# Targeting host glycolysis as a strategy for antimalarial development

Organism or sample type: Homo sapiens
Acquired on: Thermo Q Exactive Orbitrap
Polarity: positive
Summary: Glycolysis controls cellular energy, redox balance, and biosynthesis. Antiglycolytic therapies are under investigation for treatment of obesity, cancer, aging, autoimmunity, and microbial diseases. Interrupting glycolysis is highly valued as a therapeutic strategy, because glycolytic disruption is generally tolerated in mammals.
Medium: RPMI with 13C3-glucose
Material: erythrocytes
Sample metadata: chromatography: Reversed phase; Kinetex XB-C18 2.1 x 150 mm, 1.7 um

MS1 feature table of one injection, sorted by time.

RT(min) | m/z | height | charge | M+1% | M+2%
1.59 | 177.949 | 1.1e5 | - | - | -
1.59 | 126.494 | 1.0e5 | - | - | -
1.59 | 215.126 | 8.3e4 | - | - | -
1.59 | 237.996 | 7.1e4 | - | - | -
1.60 | 134.979 | 1.9e5 | - | - | -
1.60 | 157.134 | 1.0e5 | - | - | -
1.60 | 258.886 | 7.9e4 | - | - | -
1.61 | 163.940 | 2.4e5 | - | - | -
1.61 | 120.528 | 2.3e5 | - | - | -
1.61 | 205.086 | 2.2e5 | - | - | -
1.62 | 147.044 | 2.8e5 | - | - | -
1.62 | 79.502 | 2.6e5 | - | - | -
1.62 | 198.957 | 2.3e5 | - | - | -
1.62 | 221.949 | 1.9e5 | - | - | -
1.62 | 119.086 | 1.7e5 | - | - | -
1.62 | 126.956 | 9.6e4 | - | - | -
1.63 | 180.947 | 3.3e5 | - | - | -
1.63 | 393.286 | 1.9e5 | - | - | -
1.64 | 204.000 | 3.5e5 | - | - | -
1.64 | 143.959 | 3.1e5 | - | - | -
1.64 | 210.116 | 2.0e5 | - | - | -
1.64 | 350.102 | 1.7e5 | - | - | -
1.64 | 145.955 | 8.4e4 | - | - | -
1.64 | 140.951 | 7.8e4 | - | - | -
1.64 | 149.117 | 7.6e4 | - | - | -
1.65 | 98.513 | 1.7e5 | - | - | -
1.66 | 176.972 | 3.0e5 | - | - | -
1.66 | 160.116 | 8.1e4 | - | - | -
1.66 | 171.077 | 5.6e4 | - | - | -
1.67 | 424.052 | 2.6e5 | - | - | -
1.67 | 199.988 | 2.4e5 | - | - | -
1.67 | 627.174 | 2.1e5 | - | - | -
1.67 | 173.523 | 1.7e5 | - | - | -
1.67 | 180.052 | 9.4e4 | - | - | -
1.67 | 117.055 | 5.3e4 | - | - | -
1.68 | 546.190 | 2.9e5 | - | - | -
1.68 | 183.078 | 8.3e4 | - | - | -
1.68 | 285.014 | 7.4e4 | - | - | -
1.68 | 145.123 | 5.3e4 | - | - | -
1.70 | 324.402 | 3.2e5 | - | - | -
1.70 | 139.021 | 1.9e5 | - | - | -
1.70 | 653.122 | 1.7e5 | - | - | -
1.71 | 142.032 | 2.1e5 | - | - | -
1.71 | 324.412 | 1.6e5 | - | - | -
1.71 | 364.011 | 1.4e5 | - | - | -
1.71 | 119.082 | 7.1e4 | - | - | -
1.71 | 184.957 | 6.6e4 | - | - | -
1.72 | 77.022 | 3.0e5 | - | - | -
1.72 | 275.009 | 2.8e5 | - | - | -
1.72 | 340.081 | 2.1e5 | - | - | -
1.72 | 187.985 | 2.0e5 | - | - | -
1.72 | 225.010 | 1.9e5 | - | - | -
1.72 | 315.007 | 1.1e5 | - | - | -
1.72 | 189.956 | 8.7e4 | - | - | -
1.72 | 106.024 | 8.2e4 | - | - | -
1.72 | 191.978 | 8.1e4 | - | - | -
1.72 | 132.115 | 7.8e4 | - | - | -
1.72 | 183.949 | 5.3e4 | - | - | -
1.73 | 236.992 | 3.1e5 | - | - | -
1.73 | 174.992 | 2.9e5 | - | - | -
1.73 | 230.983 | 2.8e5 | - | - | -
1.73 | 207.967 | 2.2e5 | - | - | -
1.73 | 78.990 | 2.1e5 | - | - | -
1.73 | 207.000 | 2.1e5 | - | - | -
1.73 | 229.012 | 1.8e5 | - | - | -
1.73 | 251.993 | 8.8e4 | - | - | -
1.73 | 454.044 | 6.7e4 | - | - | -
1.73 | 193.002 | 6.3e4 | - | - | -
1.74 | 211.962 | 3.4e5 | - | - | -
1.74 | 122.060 | 2.3e5 | - | - | -
1.74 | 166.946 | 2.1e5 | - | - | -
1.74 | 113.009 | 2.0e5 | - | - | -
1.74 | 119.018 | 1.9e5 | - | - | -
1.74 | 205.970 | 1.7e5 | - | - | -
1.74 | 124.517 | 1.1e5 | - | - | -
1.74 | 177.975 | 8.6e4 | - | - | -
1.74 | 168.077 | 8.4e4 | - | - | -
1.74 | 195.985 | 7.8e4 | - | - | -
1.75 | 205.987 | 2.9e5 | - | - | -
1.75 | 133.966 | 2.1e5 | - | - | -
1.75 | 202.988 | 1.9e5 | - | - | -
1.75 | 278.080 | 1.6e5 | - | - | -
1.75 | 223.968 | 1.5e5 | - | - | -
1.75 | 128.986 | 1.5e5 | - | - | -
1.75 | 255.989 | 8.0e4 | - | - | -
1.75 | 200.173 | 6.7e4 | - | - | -
1.75 | 133.949 | 6.2e4 | - | - | -
1.75 | 170.013 | 6.2e4 | - | - | -
1.76 | 277.062 | 1.4e5 | - | - | -
1.76 | 317.115 | 5.9e4 | - | - | -
1.76 | 185.092 | 5.2e4 | - | - | -
1.77 | 65.002 | 9.5e4 | - | - | -
1.78 | 207.159 | 1.1e5 | - | - | -
1.78 | 126.103 | 7.3e4 | - | - | -
1.79 | 239.975 | 1.8e5 | - | - | -
1.79 | 299.962 | 7.0e4 | - | - | -
1.79 | 419.316 | 5.7e4 | - | - | -
1.80 | 90.948 | 2.0e5 | - | - | -
1.80 | 154.947 | 1.2e5 | - | - | -
1.80 | 196.953 | 1.1e5 | - | - | -
1.81 | 236.975 | 2.5e5 | - | - | -
1.81 | 98.512 | 2.5e5 | - | - | -
1.81 | 78.014 | 1.5e5 | - | - | -
1.81 | 140.082 | 1.3e5 | - | - | -
1.81 | 111.092 | 1.0e5 | - | - | -
1.81 | 173.523 | 5.7e4 | - | - | -
1.81 | 269.968 | 5.5e4 | - | - | -
1.81 | 156.102 | 5.0e4 | - | - | -
1.82 | 221.948 | 1.6e5 | - | - | -
1.82 | 182.942 | 1.3e5 | - | - | -
1.82 | 177.949 | 1.2e5 | - | - | -
1.82 | 157.170 | 6.5e4 | - | - | -
1.82 | 143.118 | 6.2e4 | - | - | -
1.83 | 76.999 | 2.1e5 | - | - | -
1.83 | 79.049 | 1.5e5 | - | - | -
1.83 | 98.014 | 1.1e5 | - | - | -
1.83 | 129.055 | 5.8e4 | - | - | -
1.84 | 470.144 | 1.7e5 | - | - | -
1.84 | 123.081 | 1.7e5 | - | - | -
1.84 | 241.102 | 5.5e4 | - | - | -
1.84 | 164.079 | 5.4e4 | - | - | -
1.85 | 241.155 | 2.8e5 | - | - | -
1.85 | 664.116 | 1.8e5 | - | - | -
1.85 | 89.941 | 1.8e5 | - | - | -
1.85 | 145.930 | 1.0e5 | - | - | -
1.85 | 149.961 | 1.0e5 | - | - | -
1.85 | 129.952 | 9.2e4 | - | - | -
1.85 | 158.958 | 6.9e4 | - | - | -
1.85 | 333.064 | 6.3e4 | - | - | -
1.85 | 161.961 | 6.0e4 | - | - | -
1.85 | 169.086 | 4.6e4 | - | - | -
1.85 | 236.209 | 4.5e4 | - | - | -
1.86 | 98.513 | 2.7e5 | - | - | -
1.86 | 122.060 | 2.2e5 | - | - | -
1.86 | 83.022 | 2.0e5 | - | - | -
1.86 | 89.508 | 1.7e5 | - | - | -
1.86 | 217.107 | 1.6e5 | - | - | -
1.86 | 209.965 | 1.5e5 | - | - | -
1.86 | 129.514 | 1.3e5 | - | - | -
1.86 | 116.978 | 1.2e5 | - | - | -
1.87 | 229.155 | 1.4e5 | - | - | -
1.87 | 138.066 | 1.0e5 | - | - | -
1.87 | 158.003 | 5.0e4 | - | - | -
1.87 | 114.966 | 4.8e4 | - | - | -
1.88 | 109.001 | 1.1e5 | - | - | -
1.88 | 340.872 | 9.2e4 | - | - | -
1.88 | 162.058 | 4.9e4 | - | - | -
1.89 | 253.991 | 1.6e5 | - | - | -
1.89 | 275.915 | 1.0e5 | - | - | -
1.89 | 72.938 | 9.8e4 | - | - | -
1.89 | 137.071 | 5.2e4 | - | - | -
1.91 | 97.995 | 1.6e5 | - | - | -
1.91 | 119.004 | 1.1e5 | - | - | -
1.91 | 177.128 | 9.8e4 | - | - | -
1.91 | 195.065 | 5.8e4 | - | - | -
1.91 | 117.006 | 5.3e4 | - | - | -
1.92 | 151.076 | 8.1e4 | - | - | -
1.92 | 128.082 | 7.2e4 | - | - | -
1.92 | 146.986 | 6.9e4 | - | - | -
1.93 | 98.513 | 3.3e5 | - | - | -
1.93 | 217.003 | 1.3e5 | - | - | -
1.93 | 193.930 | 1.2e5 | - | - | -
1.93 | 142.967 | 9.9e4 | - | - | -
1.93 | 105.935 | 9.7e4 | - | - | -
1.94 | 118.006 | 1.9e5 | - | - | -
1.94 | 195.138 | 5.0e4 | - | - | -
1.94 | 200.953 | 4.2e4 | - | - | -
1.95 | 108.081 | 1.0e5 | - | - | -
1.95 | 124.076 | 7.2e4 | - | - | -
1.95 | 171.101 | 4.9e4 | - | - | -
1.96 | 90.508 | 2.8e5 | - | - | -
1.96 | 91.505 | 1.2e5 | - | - | -
1.96 | 108.000 | 9.3e4 | - | - | -
1.96 | 102.128 | 8.6e4 | - | - | -
1.96 | 167.082 | 7.6e4 | - | - | -
1.96 | 183.081 | 4.2e4 | - | - | -
1.99 | 125.964 | 8.0e4 | - | - | -
2.00 | 98.513 | 2.4e5 | - | - | -
2.00 | 111.969 | 1.5e5 | - | - | -
2.01 | 196.953 | 8.5e4 | - | - | -
2.01 | 111.092 | 8.1e4 | - | - | -
2.01 | 108.959 | 8.0e4 | - | - | -
2.01 | 143.070 | 8.0e4 | - | - | -
2.01 | 104.043 | 6.0e4 | - | - | -
2.02 | 126.956 | 2.1e5 | - | - | -
2.02 | 163.965 | 2.0e5 | - | - | -
2.02 | 217.957 | 1.2e5 | - | - | -
2.02 | 179.972 | 1.2e5 | - | - | -
2.02 | 161.012 | 1.2e5 | - | - | -
2.02 | 232.980 | 1.1e5 | - | - | -
2.02 | 76.999 | 1.1e5 | - | - | -
2.02 | 213.923 | 1.1e5 | - | - | -
2.02 | 189.128 | 1.0e5 | - | - | -
2.02 | 101.097 | 8.1e4 | - | - | -
2.02 | 131.107 | 8.1e4 | - | - | -
2.02 | 227.201 | 7.7e4 | - | - | -
2.02 | 110.105 | 7.7e4 | - | - | -
2.02 | 155.071 | 7.4e4 | - | - | -
2.02 | 115.040 | 6.8e4 | - | - | -
2.02 | 154.061 | 4.1e4 | - | - | -
2.03 | 117.935 | 1.8e5 | - | - | -
2.03 | 171.102 | 8.4e4 | - | - | -
2.04 | 79.008 | 1.9e5 | - | - | -
2.04 | 168.077 | 9.4e4 | - | - | -
2.04 | 79.059 | 8.1e4 | - | - | -
2.04 | 115.059 | 7.4e4 | - | - | -
2.06 | 98.962 | 2.0e5 | - | - | -
2.06 | 161.060 | 7.8e4 | - | - | -
2.06 | 177.957 | 7.6e4 | - | - | -
2.06 | 150.014 | 6.8e4 | - | - | -
2.06 | 114.967 | 6.2e4 | - | - | -
2.07 | 176.038 | 2.7e5 | - | - | -
2.07 | 116.002 | 8.4e4 | - | - | -
2.09 | 98.513 | 2.7e5 | - | - | -
2.09 | 238.071 | 7.8e4 | - | - | -
2.10 | 322.107 | 1.6e5 | - | - | -
2.10 | 99.092 | 8.0e4 | - | - | -
2.10 | 154.086 | 6.7e4 | - | - | -
2.12 | 141.984 | 3.3e5 | - | - | -
2.12 | 110.021 | 1.4e5 | - | - | -
2.12 | 204.967 | 1.2e5 | - | - | -
2.12 | 72.938 | 1.1e5 | - | - | -
2.12 | 149.961 | 6.2e4 | - | - | -
2.13 | 111.985 | 9.5e4 | - | - | -
2.13 | 165.983 | 7.2e4 | - | - | -
2.13 | 164.079 | 7.2e4 | - | - | -
2.14 | 171.077 | 8.6e4 | - | - | -
2.14 | 134.956 | 7.2e4 | - | - | -
2.14 | 109.077 | 6.3e4 | - | - | -
2.15 | 146.118 | 7.4e4 | - | - | -
2.15 | 175.108 | 7.1e4 | - | - | -
2.16 | 138.066 | 6.3e4 | - | - | -
2.17 | 129.054 | 7.5e4 | - | - | -
2.17 | 256.082 | 7.0e4 | - | - | -
2.17 | 193.144 | 6.6e4 | - | - | -
2.17 | 169.089 | 6.4e4 | - | - | -
2.18 | 98.513 | 3.0e5 | - | - | -
2.19 | 158.986 | 8.5e4 | - | - | -
2.19 | 173.082 | 7.4e4 | - | - | -
2.20 | 301.141 | 3.3e5 | - | - | -
2.20 | 236.939 | 1.5e5 | - | - | -
2.20 | 303.884 | 1.3e5 | - | - | -
2.20 | 161.012 | 1.2e5 | - | - | -
2.20 | 238.071 | 9.2e4 | - | - | -
2.20 | 111.092 | 8.0e4 | - | - | -
2.20 | 102.128 | 7.2e4 | - | - | -
2.20 | 227.201 | 6.3e4 | - | - | -
2.21 | 200.972 | 3.1e5 | - | - | -
2.21 | 145.955 | 2.0e5 | - | - | -
2.21 | 118.968 | 2.0e5 | - | - | -
2.21 | 181.951 | 1.3e5 | - | - | -
2.21 | 217.003 | 1.3e5 | - | - | -
2.21 | 155.975 | 1.1e5 | - | - | -
2.21 | 274.972 | 1.0e5 | - | - | -
2.21 | 120.981 | 9.6e4 | - | - | -
2.21 | 158.003 | 7.0e4 | - | - | -
2.22 | 156.102 | 8.2e4 | - | - | -
2.22 | 108.959 | 6.5e4 | - | - | -
2.23 | 89.941 | 1.6e5 | - | - | -
2.23 | 131.113 | 7.1e4 | - | - | -
2.24 | 159.965 | 2.0e5 | - | - | -
2.24 | 233.113 | 1.3e5 | - | - | -
2.24 | 234.019 | 1.0e5 | - | - | -
2.24 | 187.960 | 1.0e5 | - | - | -
2.24 | 251.201 | 9.6e4 | - | - | -
2.24 | 152.032 | 8.0e4 | - | - | -
2.24 | 159.065 | 7.5e4 | - | - | -
2.24 | 195.138 | 7.5e4 | - | - | -
2.24 | 115.039 | 7.2e4 | - | - | -
2.24 | 161.961 | 6.7e4 | - | - | -
2.24 | 131.107 | 6.6e4 | - | - | -
2.26 | 140.996 | 1.9e5 | - | - | -
2.26 | 258.887 | 1.8e5 | - | - | -
2.26 | 246.977 | 1.4e5 | - | - | -
2.26 | 130.123 | 8.1e4 | - | - | -
2.26 | 193.988 | 7.3e4 | - | - | -
2.26 | 363.253 | 7.3e4 | - | - | -
2.27 | 88.005 | 9.8e4 | - | - | -
2.27 | 136.953 | 9.4e4 | - | - | -
2.27 | 185.092 | 8.3e4 | - | - | -
2.27 | 128.082 | 8.2e4 | - | - | -
2.27 | 110.105 | 7.5e4 | - | - | -
2.27 | 167.082 | 7.0e4 | - | - | -
2.28 | 124.076 | 7.3e4 | - | - | -
2.29 | 145.930 | 1.0e5 | - | - | -
2.29 | 150.063 | 9.8e4 | - | - | -
2.29 | 181.159 | 7.7e4 | - | - | -
2.29 | 149.961 | 7.4e4 | - | - | -
2.29 | 167.056 | 6.3e4 | - | - | -
2.30 | 153.956 | 3.0e5 | - | - | -
2.30 | 140.962 | 1.6e5 | - | - | -
2.30 | 245.079 | 1.1e5 | - | - | -
2.30 | 126.972 | 1.1e5 | - | - | -
2.30 | 114.957 | 9.2e4 | - | - | -
2.30 | 223.989 | 8.8e4 | - | - | -
2.30 | 164.071 | 8.6e4 | - | - | -
2.30 | 275.889 | 7.6e4 | - | - | -
2.30 | 171.101 | 7.4e4 | - | - | -
2.30 | 138.066 | 6.9e4 | - | - | -
2.30 | 144.081 | 6.6e4 | - | - | -
2.32 | 117.960 | 2.3e5 | - | - | -
2.32 | 208.981 | 7.5e4 | - | - | -
2.32 | 116.002 | 7.0e4 | - | - | -
2.34 | 181.086 | 7.2e4 | - | - | -
2.34 | 129.054 | 6.4e4 | - | - | -
2.34 | 79.520 | 5.3e4 | - | - | -
2.35 | 79.030 | 2.7e5 | - | - | -
2.35 | 169.159 | 5.9e4 | - | - | -
2.36 | 131.123 | 6.1e4 | - | - | -
2.37 | 149.045 | 7.8e4 | - | - | -
2.37 | 185.985 | 7.0e4 | - | - | -
2.37 | 372.102 | 6.5e4 | - | - | -
2.38 | 104.043 | 7.1e4 | - | - | -
2.38 | 156.102 | 6.5e4 | - | - | -
2.38 | 225.912 | 5.9e4 | - | - | -
2.38 | 129.954 | 5.5e4 | - | - | -
2.39 | 191.082 | 6.0e4 | - | - | -
2.41 | 98.014 | 9.8e4 | - | - | -
2.41 | 150.014 | 6.3e4 | - | - | -
2.42 | 122.020 | 9.3e4 | - | - | -
2.42 | 195.138 | 6.5e4 | - | - | -
2.42 | 143.070 | 6.2e4 | - | - | -
2.43 | 88.005 | 9.2e4 | - | - | -
2.44 | 101.035 | 5.2e4 | - | - | -
2.45 | 118.050 | 7.3e4 | - | - | -
2.45 | 158.118 | 5.4e4 | - | - | -
2.46 | 112.018 | 2.9e5 | - | - | -
2.46 | 326.057 | 8.7e4 | - | - | -
2.46 | 266.233 | 6.3e4 | - | - | -
2.47 | 308.081 | 2.7e5 | - | - | -
2.47 | 613.160 | 1.7e5 | - | - | -
2.47 | 112.967 | 1.3e5 | - | - | -
2.47 | 126.103 | 1.0e5 | - | - | -
2.47 | 146.982 | 9.6e4 | - | - | -
2.47 | 245.078 | 9.2e4 | - | - | -
2.47 | 158.003 | 8.1e4 | - | - | -
2.47 | 183.078 | 7.5e4 | - | - | -
2.47 | 181.159 | 7.0e4 | - | - | -
2.47 | 167.056 | 6.7e4 | - | - | -
2.47 | 79.055 | 6.2e4 | - | - | -
2.47 | 108.081 | 5.8e4 | - | - | -
2.48 | 118.943 | 1.3e5 | - | - | -
2.48 | 136.953 | 6.9e4 | - | - | -
2.48 | 227.201 | 6.1e4 | - | - | -
2.49 | 81.020 | 1.1e5 | - | - | -
2.49 | 101.509 | 8.9e4 | - | - | -
2.49 | 79.520 | 7.1e4 | - | - | -
2.49 | 108.959 | 6.3e4 | - | - | -
2.55 | 97.992 | 3.4e5 | - | - | -
2.55 | 135.970 | 6.7e4 | - | - | -
2.55 | 118.050 | 6.5e4 | - | - | -
2.55 | 114.965 | 6.2e4 | - | - | -
2.56 | 156.991 | 2.1e5 | - | - | -
2.56 | 133.975 | 1.5e5 | - | - | -
2.56 | 144.982 | 1.0e5 | - | - | -
2.56 | 142.991 | 7.9e4 | - | - | -
2.56 | 167.082 | 7.8e4 | - | - | -
2.56 | 154.061 | 6.3e4 | - | - | -
2.57 | 275.915 | 1.1e5 | - | - | -
2.57 | 145.069 | 9.3e4 | - | - | -
2.57 | 120.024 | 8.7e4 | - | - | -
2.57 | 116.002 | 7.8e4 | - | - | -
2.58 | 125.964 | 7.7e4 | - | - | -
2.59 | 79.029 | 2.9e5 | - | - | -
2.59 | 201.008 | 2.4e5 | - | - | -
2.59 | 234.019 | 8.4e4 | - | - | -
2.59 | 171.101 | 7.7e4 | - | - | -
2.59 | 167.056 | 7.6e4 | - | - | -
2.59 | 129.054 | 7.3e4 | - | - | -
2.59 | 112.121 | 6.8e4 | - | - | -
2.59 | 185.984 | 6.7e4 | - | - | -
2.59 | 219.174 | 6.5e4 | - | - | -
2.59 | 213.923 | 6.4e4 | - | - | -
2.59 | 355.070 | 6.0e4 | - | - | -
2.59 | 156.066 | 5.6e4 | - | - | -
2.59 | 163.050 | 5.5e4 | - | - | -
2.60 | 227.983 | 1.0e5 | - | - | -
2.60 | 195.994 | 9.0e4 | - | - | -
2.60 | 143.118 | 6.8e4 | - | - | -
2.60 | 120.056 | 6.7e4 | - | - | -
2.61 | 79.036 | 8.6e4 | - | - | -
2.63 | 163.148 | 5.9e4 | - | - | -
2.64 | 129.054 | 7.3e4 | - | - | -
2.64 | 153.139 | 5.8e4 | - | - | -
2.64 | 193.143 | 5.6e4 | - | - | -
2.65 | 187.917 | 1.7e5 | - | - | -
2.65 | 185.901 | 9.7e4 | - | - | -
2.65 | 112.956 | 7.4e4 | - | - | -
2.66 | 203.912 | 9.9e4 | - | - | -
2.66 | 158.972 | 8.3e4 | - | - | -
2.66 | 118.065 | 4.8e4 | - | - | -
2.68 | 99.532 | 2.1e5 | - | - | -
2.68 | 91.028 | 1.3e5 | - | - | -
2.68 | 234.956 | 9.4e4 | - | - | -
2.68 | 79.001 | 7.0e4 | - | - | -
2.68 | 129.954 | 6.4e4 | - | - | -
2.68 | 175.108 | 5.1e4 | - | - | -
2.69 | 233.922 | 7.8e4 | - | - | -
2.69 | 168.066 | 6.5e4 | - | - | -
2.69 | 100.080 | 5.9e4 | - | - | -
